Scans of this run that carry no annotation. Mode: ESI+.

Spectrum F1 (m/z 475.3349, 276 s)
133.078 11
154.096 7
171.116 8
173.132 8
175.069 7
213.159 8
239.089 8
251.133 9
257.105 9
274.183 7
276.069 8
289.206 7
295.040 7
299.069 10
348.136 8
355.261 9
357.270 12
358.278 14
376.035 8
384.855 10
397.338 8
407.040 12
425.192 7
428.233 8
429.236 11
430.519 9
431.264 22
439.189 7
449.274 7
455.176 9
461.698 7
465.265 8
472.838 11
473.183 8
473.309 11
475.335 100

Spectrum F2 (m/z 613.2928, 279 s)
89.059 12
124.080 12
164.078 10
172.943 13
183.117 10
190.117 15
195.955 10
202.081 47
210.118 10
218.092 8
233.094 9
301.158 16
311.136 12
313.147 43
323.132 36
325.154 27
331.202 9
337.100 8
338.197 10
348.148 10
386.380 12
395.223 28
413.232 35
431.245 11
468.950 9
489.222 14
490.221 13
493.177 15
494.182 8
501.445 8
511.199 30
514.412 11
556.274 12
609.698 8
611.276 29
613.293 100

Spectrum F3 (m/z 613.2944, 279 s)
87.042 5
88.906 4
124.078 4
133.089 6
144.079 5
180.098 8
190.082 11
199.094 3
202.084 36
203.087 5
265.162 3
301.154 5
303.170 4
311.136 22
313.152 24
314.150 5
323.133 12
324.125 4
325.152 13
326.131 3
343.162 4
344.162 5
366.145 5
367.164 8
395.223 5
399.124 3
413.174 3
413.228 9
445.780 4
489.215 4
490.223 6
493.196 4
511.200 17
529.197 6
611.281 22
613.294 100

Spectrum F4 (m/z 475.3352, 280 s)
85.026 6
112.038 5
170.060 5
177.009 5
177.055 5
180.104 7
195.115 5
196.109 6
200.135 7
215.143 5
217.159 5
235.113 6
237.104 5
240.049 6
244.120 5
264.842 5
292.046 6
320.076 5
323.137 7
334.119 10
341.160 5
343.175 5
357.277 12
367.918 6
388.889 5
401.111 6
406.326 6
408.327 9
429.236 5
430.962 7
432.044 5
455.332 6
460.326 6
472.303 5
473.302 5
475.337 100

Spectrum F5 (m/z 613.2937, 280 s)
89.059 4
133.087 5
144.042 4
146.059 5
166.094 4
180.101 5
202.083 36
212.131 5
213.969 5
221.138 3
269.062 3
299.128 4
301.150 4
311.139 22
312.139 7
313.150 29
314.151 6
323.135 16
324.136 6
325.150 13
326.155 4
343.165 3
400.126 4
401.346 4
413.239 8
414.236 6
415.180 3
431.249 5
490.235 7
493.189 4
511.200 17
529.215 8
565.987 3
611.261 11
611.279 11
613.294 100

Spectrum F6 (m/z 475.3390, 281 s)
82.943 11
89.061 12
124.073 6
136.081 6
149.132 8
158.099 6
161.071 7
166.075 6
187.053 5
206.968 7
217.005 8
228.140 6
247.171 12
286.224 6
289.914 9
292.246 8
307.223 7
317.112 7
344.174 6
356.122 8
357.277 8
359.286 5
382.128 6
392.095 6
399.054 8
409.433 8
417.454 8
431.277 7
439.047 6
442.335 7
449.269 11
455.660 6
459.282 10
467.275 6
468.269 9
475.338 100

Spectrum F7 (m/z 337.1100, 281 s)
107.993 20
124.074 28
125.093 17
131.027 15
139.085 18
180.104 100
183.064 19
183.094 17
193.053 22
204.967 14
214.072 45
215.081 19
217.119 16
218.077 16
222.064 18
236.794 15
240.054 37
241.059 17
253.096 20
254.930 20
256.125 15
258.064 53
277.039 15
301.140 15
301.160 18
301.214 16
303.170 66
303.235 16
304.173 18
311.172 18
315.135 48
316.140 38
317.123 21
333.167 16
335.082 15
335.214 24

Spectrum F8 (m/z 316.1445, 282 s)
85.028 18
86.030 11
99.021 7
105.031 15
121.071 6
122.034 5
122.058 10
138.095 11
149.059 100
150.063 29
166.084 6
180.104 42
181.101 12
190.102 12
191.906 6
203.049 8
204.031 7
218.015 12
219.016 6
222.042 14
223.109 5
225.115 6
240.054 17
246.126 13
246.156 11
255.226 6
257.264 6
257.964 8
258.064 9
258.165 6
270.925 7
301.156 13
302.155 9
303.166 9
305.171 5
307.952 7

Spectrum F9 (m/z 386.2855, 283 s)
80.954 8
85.031 7
95.084 18
109.098 9
150.066 8
159.095 6
162.115 9
190.086 7
195.115 5
198.939 11
203.086 6
204.077 7
205.943 6
214.135 6
214.864 6
215.021 6
225.108 7
254.934 7
275.184 7
280.132 9
287.204 8
288.210 8
295.098 7
299.012 13
303.182 5
308.141 5
311.197 7
325.033 6
327.045 6
329.106 12
343.080 8
366.099 9
367.326 7
368.113 7
384.275 10
386.284 100

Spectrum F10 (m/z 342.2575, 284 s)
85.027 64
91.052 33
96.094 30
135.034 21
136.079 17
139.079 28
152.129 15
162.061 26
163.073 85
164.075 19
174.944 24
177.012 21
181.125 17
200.914 18
212.101 16
218.891 21
240.233 100
241.236 35
242.046 19
243.037 18
269.145 26
271.137 27
272.940 17
273.131 24
283.190 32
284.193 16
299.173 30
300.997 31
301.681 23
306.052 20
323.108 33
324.979 19
328.398 28
329.132 17
330.835 27
335.002 23

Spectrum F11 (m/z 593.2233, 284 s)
89.059 4
122.059 4
133.083 4
164.071 7
180.102 100
181.105 14
286.166 5
301.153 30
302.155 13
303.168 93
304.175 17
343.164 41
344.169 26
466.229 11
467.235 6
468.246 23
469.252 10
590.310 4
591.311 11

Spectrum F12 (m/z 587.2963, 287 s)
109.082 7
136.075 8
164.068 10
166.087 13
177.109 14
179.095 6
180.103 49
210.111 14
211.122 8
235.136 8
235.801 6
243.154 12
287.142 6
297.122 16
299.139 17
301.155 55
303.169 18
343.166 100
344.171 13
345.164 12
372.190 9
390.165 6
401.261 6
405.208 6
424.150 6
438.939 7
462.201 11
463.211 26
464.219 15
465.224 11
466.228 24
467.235 27
468.240 11
562.953 7
585.169 7
585.263 13

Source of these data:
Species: Homo sapiens
Mass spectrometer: impact
Run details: time: day 6; method: C18 reverse phase, ESI positive, Maxis Impact HD; material: feces; extract: ethanol-water (9:1); clinical group: healthy
Dataset: Malawi Legume Study
